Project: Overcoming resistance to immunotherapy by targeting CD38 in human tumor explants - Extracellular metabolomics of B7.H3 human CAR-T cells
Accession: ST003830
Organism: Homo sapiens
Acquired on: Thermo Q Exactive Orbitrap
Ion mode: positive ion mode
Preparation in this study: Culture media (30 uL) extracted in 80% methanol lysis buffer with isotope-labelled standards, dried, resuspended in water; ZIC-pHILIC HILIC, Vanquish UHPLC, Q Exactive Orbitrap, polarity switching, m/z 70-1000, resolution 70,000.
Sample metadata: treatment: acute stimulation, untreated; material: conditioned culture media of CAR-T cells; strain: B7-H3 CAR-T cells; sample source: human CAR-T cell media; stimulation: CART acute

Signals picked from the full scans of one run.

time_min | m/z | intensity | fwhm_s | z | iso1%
10.34 | 263.087 | 5.3e5 | 21 | - | -
10.34 | 304.187 | 4.1e5 | 12 | - | -
10.36 | 262.038 | 1.9e6 | 13 | 1 | 10
10.36 | 305.146 | 1.1e6 | 14 | 1 | 14
10.36 | 316.125 | 5.1e5 | 14 | - | -
10.36 | 76.076 | 3.9e5 | 24 | - | -
10.36 | 790.524 | 3.7e5 | 12 | - | -
10.38 | 190.108 | 1.1e6 | 77 | - | -
10.38 | 320.034 | 7.5e5 | 14 | - | -
10.38 | 364.122 | 4.3e5 | 14 | - | -
10.38 | 166.016 | 3.9e5 | 21 | - | -
10.38 | 332.109 | 3.5e5 | 20 | - | -
10.40 | 360.150 | 1.5e6 | 20 | - | -
10.40 | 320.109 | 7.6e5 | 12 | - | -
10.42 | 342.139 | 7.0e5 | 10 | - | -
10.42 | 303.082 | 6.9e5 | 10 | - | -
10.42 | 170.056 | 6.3e5 | 10 | - | -
10.42 | 174.998 | 4.2e5 | 13 | - | -
10.44 | 236.077 | 7.1e5 | 9 | - | -
10.44 | 255.009 | 6.1e5 | 15 | - | -
10.44 | 109.101 | 3.9e5 | 142 | - | -
10.44 | 332.045 | 3.4e5 | 14 | - | -
10.46 | 191.066 | 1.5e6 | 14 | - | -
10.46 | 254.087 | 5.8e5 | 8 | - | -
10.46 | 188.067 | 4.2e5 | 12 | - | -
10.46 | 284.197 | 3.2e5 | 31 | - | -
10.48 | 210.061 | 1.4e6 | 16 | - | -
10.48 | 317.145 | 1.1e6 | 14 | - | -
10.48 | 289.151 | 4.5e5 | 13 | - | -
10.48 | 233.027 | 3.9e5 | 9 | - | -
10.48 | 258.061 | 3.8e5 | 21 | - | -
10.48 | 257.077 | 3.7e5 | 9 | - | -
10.48 | 303.130 | 3.7e5 | 17 | - | -
10.48 | 318.130 | 3.2e5 | 17 | - | -
10.50 | 215.114 | 6.8e5 | 15 | - | -
10.50 | 212.056 | 4.5e5 | 13 | - | -
10.50 | 268.102 | 4.3e5 | 24 | - | -
10.50 | 247.092 | 3.8e5 | 36 | - | -
10.52 | 275.087 | 3.2e6 | 13 | 1 | 11
10.52 | 338.119 | 9.6e5 | 23 | - | -
10.52 | 74.024 | 6.8e5 | 5 | - | -
10.52 | 228.061 | 4.2e5 | 9 | - | -
10.52 | 307.161 | 4.0e5 | 22 | - | -
10.52 | 297.101 | 3.2e5 | 14 | - | -
10.52 | 172.108 | 3.2e5 | 14 | - | -
10.54 | 104.071 | 3.5e6 | 22 | 1 | 8
10.54 | 116.071 | 2.7e6 | 66 | - | -
10.54 | 231.098 | 2.4e6 | 12 | 1 | 11
10.54 | 309.129 | 1.7e6 | 13 | 1 | 11
10.54 | 74.097 | 6.1e5 | 54 | - | -
10.54 | 206.066 | 4.6e5 | 14 | - | -
10.54 | 164.128 | 3.9e5 | 23 | - | -
10.54 | 922.111 | 3.4e5 | 15 | - | -
10.56 | 278.987 | 3.1e6 | 8 | 1 | 7
10.56 | 172.133 | 2.5e6 | 138 | - | -
10.56 | 241.041 | 1.4e6 | 12 | - | -
10.56 | 481.055 | 1.2e6 | 7 | - | -
10.56 | 240.933 | 5.9e5 | 9 | - | -
10.56 | 525.020 | 5.4e5 | 7 | - | -
10.56 | 282.145 | 5.0e5 | 13 | - | -
10.56 | 172.116 | 4.1e5 | 75 | - | -
10.56 | 303.177 | 3.5e5 | 9 | - | -
10.57 | 120.011 | 1.7e6 | 9 | - | -
10.57 | 155.082 | 1.2e6 | 22 | 1 | 13
10.57 | 284.995 | 9.7e5 | 12 | - | -
10.57 | 261.156 | 9.3e5 | 8 | - | -
10.57 | 195.026 | 8.7e5 | 10 | - | -
10.57 | 300.645 | 6.5e5 | 74 | 2 | 48
10.57 | 371.058 | 4.5e5 | 6 | - | -
10.57 | 304.027 | 4.4e5 | 8 | - | -
10.57 | 224.004 | 4.1e5 | 10 | - | -
10.57 | 271.027 | 3.8e5 | 9 | - | -
10.57 | 152.991 | 3.5e5 | 8 | - | -
10.57 | 127.050 | 3.3e5 | 38 | - | -
10.59 | 151.984 | 2.1e6 | 9 | - | -
10.59 | 338.176 | 1.3e6 | 8 | - | -
10.59 | 285.021 | 1.1e6 | 9 | - | -
10.59 | 245.022 | 6.7e5 | 9 | - | -
10.59 | 153.999 | 5.7e5 | 10 | - | -
10.59 | 196.010 | 3.7e5 | 9 | - | -
10.59 | 248.042 | 3.7e5 | 9 | - | -
10.59 | 232.140 | 3.2e5 | 8 | - | -
10.61 | 296.098 | 2.6e6 | 14 | - | -
10.61 | 122.027 | 1.8e6 | 27 | - | -
10.61 | 319.161 | 1.2e6 | 10 | 1 | 17
10.61 | 318.202 | 1.0e6 | 10 | - | -
10.61 | 177.999 | 6.2e5 | 14 | - | -
10.61 | 257.125 | 3.4e5 | 10 | - | -
10.63 | 278.087 | 2.5e6 | 14 | 1 | 11
10.63 | 293.098 | 2.1e6 | 9 | 1 | 16
10.63 | 351.103 | 4.5e5 | 8 | - | -
10.65 | 262.103 | 1.3e6 | 14 | - | -
10.65 | 192.050 | 1.0e6 | 20 | - | -
10.65 | 331.125 | 4.9e5 | 12 | - | -
10.65 | 164.056 | 4.2e5 | 7 | - | -
10.65 | 441.063 | 3.2e5 | 20 | - | -
10.67 | 207.061 | 4.8e5 | 21 | - | -
10.67 | 203.007 | 4.2e5 | 23 | - | -
10.67 | 678.866 | 3.7e5 | 7 | - | -
10.69 | 656.885 | 1.2e6 | 7 | 1 | 11
10.71 | 112.039 | 9.0e5 | 12 | - | -
10.71 | 201.051 | 5.8e5 | 10 | 1 | 20
10.71 | 276.155 | 5.7e5 | 14 | - | -
10.73 | 336.894 | 2.7e6 | 12 | - | -
10.73 | 148.043 | 5.1e5 | 27 | - | -
10.73 | 357.934 | 5.0e5 | 13 | - | -
10.73 | 230.043 | 3.6e5 | 14 | - | -
10.75 | 218.125 | 3.5e6 | 15 | - | -
10.75 | 400.901 | 1.4e6 | 10 | - | -
10.75 | 98.984 | 1.2e6 | 10 | - | -
10.75 | 256.928 | 1.0e6 | 13 | - | -
10.75 | 414.884 | 8.4e5 | 12 | - | -
10.75 | 140.011 | 5.2e5 | 9 | - | -
10.75 | 399.904 | 4.3e5 | 10 | - | -
10.75 | 556.794 | 3.2e5 | 14 | - | -
10.77 | 433.887 | 1.1e6 | 12 | - | -
10.77 | 196.961 | 3.2e5 | 8 | - | -
10.79 | 176.962 | 6.8e5 | 24 | - | -
10.81 | 172.024 | 1.9e6 | 9 | 1 | 6
10.81 | 269.122 | 3.8e5 | 14 | - | -
10.81 | 620.800 | 3.1e5 | 13 | - | -
10.82 | 438.843 | 2.0e6 | 14 | 1 | 5
10.82 | 143.045 | 8.0e5 | 12 | - | -
10.82 | 540.835 | 5.0e5 | 19 | - | -
10.82 | 248.137 | 5.0e5 | 14 | - | -
10.82 | 174.040 | 4.2e5 | 17 | - | -
10.82 | 248.088 | 3.7e5 | 10 | - | -
10.84 | 313.052 | 2.7e6 | 14 | 1 | 9
10.84 | 335.074 | 6.7e5 | 9 | - | -
10.84 | 358.876 | 4.1e5 | 20 | - | -
10.84 | 460.825 | 4.0e5 | 15 | - | -
10.84 | 218.066 | 3.3e5 | 32 | - | -
10.86 | 244.045 | 1.5e6 | 13 | 1 | 10
10.86 | 365.083 | 1.3e6 | 12 | 1 | 14
10.86 | 280.066 | 1.3e6 | 10 | - | -
10.86 | 223.075 | 1.1e6 | 9 | - | -
10.86 | 142.948 | 5.7e5 | 27 | - | -
10.86 | 150.055 | 3.9e5 | 13 | - | -
10.88 | 302.146 | 3.9e5 | 14 | - | -
10.90 | 347.072 | 2.5e6 | 10 | 1 | 15
10.90 | 339.103 | 2.5e6 | 16 | 1 | 13
10.90 | 194.085 | 6.9e5 | 32 | - | -
10.90 | 248.113 | 5.5e5 | 12 | - | -
10.90 | 198.097 | 5.2e5 | 13 | - | -
10.90 | 233.113 | 3.2e5 | 10 | - | -
10.92 | 213.099 | 2.3e6 | 28 | - | -
10.92 | 239.139 | 1.6e6 | 238 | - | -
10.92 | 214.091 | 1.4e6 | 27 | - | -
10.92 | 279.082 | 7.1e5 | 9 | - | -
10.92 | 203.053 | 6.8e5 | 9 | - | -
10.92 | 337.088 | 4.7e5 | 25 | - | -
10.92 | 319.077 | 4.1e5 | 12 | - | -
10.92 | 495.220 | 4.1e5 | 10 | - | -
10.96 | 173.092 | 3.8e5 | 60 | - | -
10.96 | 293.145 | 3.3e5 | 13 | - | -
10.98 | 318.093 | 1.0e6 | 9 | - | -
10.98 | 245.077 | 1.0e6 | 8 | - | -
10.98 | 353.119 | 8.5e5 | 10 | - | -
10.98 | 288.083 | 4.2e5 | 10 | - | -
10.98 | 300.082 | 3.2e5 | 9 | - | -
11.00 | 471.219 | 2.6e6 | 13 | 1 | 25
11.00 | 340.087 | 1.9e6 | 9 | 1 | 12
11.00 | 525.222 | 8.6e5 | 9 | 1 | 27
11.00 | 291.082 | 5.7e5 | 10 | - | -
11.00 | 295.150 | 5.5e5 | 13 | - | -
11.00 | 656.203 | 4.0e5 | 12 | - | -
11.02 | 521.112 | 1.1e6 | 12 | - | -
11.02 | 261.072 | 9.8e5 | 17 | - | -
11.02 | 219.005 | 4.6e5 | 13 | - | -
11.04 | 257.124 | 4.9e5 | 14 | - | -
11.04 | 265.112 | 4.7e5 | 27 | - | -
11.04 | 232.118 | 3.5e5 | 9 | - | -
11.06 | 359.153 | 2.2e6 | 14 | 1 | 16
11.06 | 363.168 | 2.1e6 | 12 | 1 | 12
11.06 | 548.261 | 1.6e6 | 10 | 1 | 24
11.06 | 457.131 | 1.6e6 | 14 | 1 | 21
11.06 | 519.124 | 1.4e6 | 12 | - | -
11.06 | 84.292 | 6.3e5 | 14 | - | -
11.06 | 518.127 | 4.5e5 | 10 | - | -
11.08 | 175.119 | 3.3e6 | 14 | - | -
11.08 | 440.149 | 2.5e6 | 12 | - | -
11.08 | 247.104 | 2.4e6 | 9 | - | -
11.08 | 341.164 | 2.1e6 | 9 | 2 | 32
11.08 | 217.130 | 1.2e6 | 20 | - | -
11.08 | 202.124 | 1.2e6 | 5 | - | -
11.08 | 110.060 | 1.1e6 | 43 | - | -
11.08 | 149.023 | 1.1e6 | 126 | - | -
11.08 | 203.114 | 1.1e6 | 8 | - | -
11.08 | 266.150 | 9.0e5 | 13 | - | -
11.08 | 257.161 | 8.4e5 | 12 | - | -
11.08 | 415.149 | 8.3e5 | 12 | - | -
11.08 | 301.150 | 8.0e5 | 15 | - | -
11.08 | 149.071 | 7.8e5 | 25 | - | -
11.08 | 260.113 | 7.0e5 | 14 | - | -
11.08 | 340.666 | 6.3e5 | 7 | - | -
11.08 | 317.145 | 6.3e5 | 18 | - | -
11.08 | 275.171 | 5.9e5 | 9 | - | -
11.08 | 278.124 | 5.7e5 | 8 | - | -
11.08 | 291.166 | 5.7e5 | 8 | - | -
11.08 | 362.173 | 5.5e5 | 13 | - | -
